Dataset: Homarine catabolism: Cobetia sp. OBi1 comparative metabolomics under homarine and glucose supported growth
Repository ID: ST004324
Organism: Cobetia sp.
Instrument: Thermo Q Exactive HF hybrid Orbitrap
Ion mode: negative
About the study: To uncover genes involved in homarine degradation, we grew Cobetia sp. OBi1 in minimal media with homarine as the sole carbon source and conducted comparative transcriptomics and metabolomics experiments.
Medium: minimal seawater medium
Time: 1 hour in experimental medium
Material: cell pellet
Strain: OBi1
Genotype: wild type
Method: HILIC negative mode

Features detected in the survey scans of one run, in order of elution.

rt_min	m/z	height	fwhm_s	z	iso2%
5.96	402.988	3.1e4	10	-	-
5.98	61.115	7.8e4	12	-	-
5.98	61.004	6.5e4	12	-	-
5.98	454.150	6.3e4	24	-	-
5.99	381.007	2.3e5	30	1	-
6.01	125.046	1.3e5	18	-	-
6.01	61.017	1.1e5	5	-	-
6.01	305.037	3.9e4	27	-	-
6.03	143.070	3.7e4	112	-	-
6.03	312.172	3.5e4	5	-	-
6.04	93.008	8.9e4	11	-	-
6.08	103.014	3.4e4	40	-	-
6.08	116.034	3.1e4	18	-	-
6.09	241.217	3.8e4	52	-	-
6.11	105.045	2.9e5	8	-	-
6.11	145.051	2.8e5	14	-	-
6.11	121.051	2.7e5	4	-	-
6.11	130.040	2.4e5	5	-	-
6.11	133.051	2.3e5	5	-	-
6.11	131.035	2.3e5	4	-	-
6.11	136.051	2.3e5	11	-	-
6.11	134.035	2.1e5	5	-	-
6.11	147.067	1.9e5	4	-	-
6.11	148.051	1.8e5	8	-	-
6.11	118.040	1.7e5	14	-	-
6.11	171.067	1.6e5	4	-	-
6.11	159.067	1.6e5	4	-	-
6.11	157.051	1.5e5	9	-	-
6.11	150.066	1.5e5	10	-	-
6.11	122.035	1.4e5	6	-	-
6.11	186.078	1.4e5	5	-	-
6.11	96.056	1.2e5	5	-	-
6.11	146.071	9.2e4	12	-	-
6.11	108.056	8.6e4	34	-	-
6.11	172.062	8.1e4	6	-	-
6.11	116.024	8.0e4	6	-	-
6.11	198.078	7.7e4	7	-	-
6.11	144.056	7.6e4	5	-	-
6.11	162.078	7.1e4	15	-	-
6.11	161.082	6.6e4	8	-	-
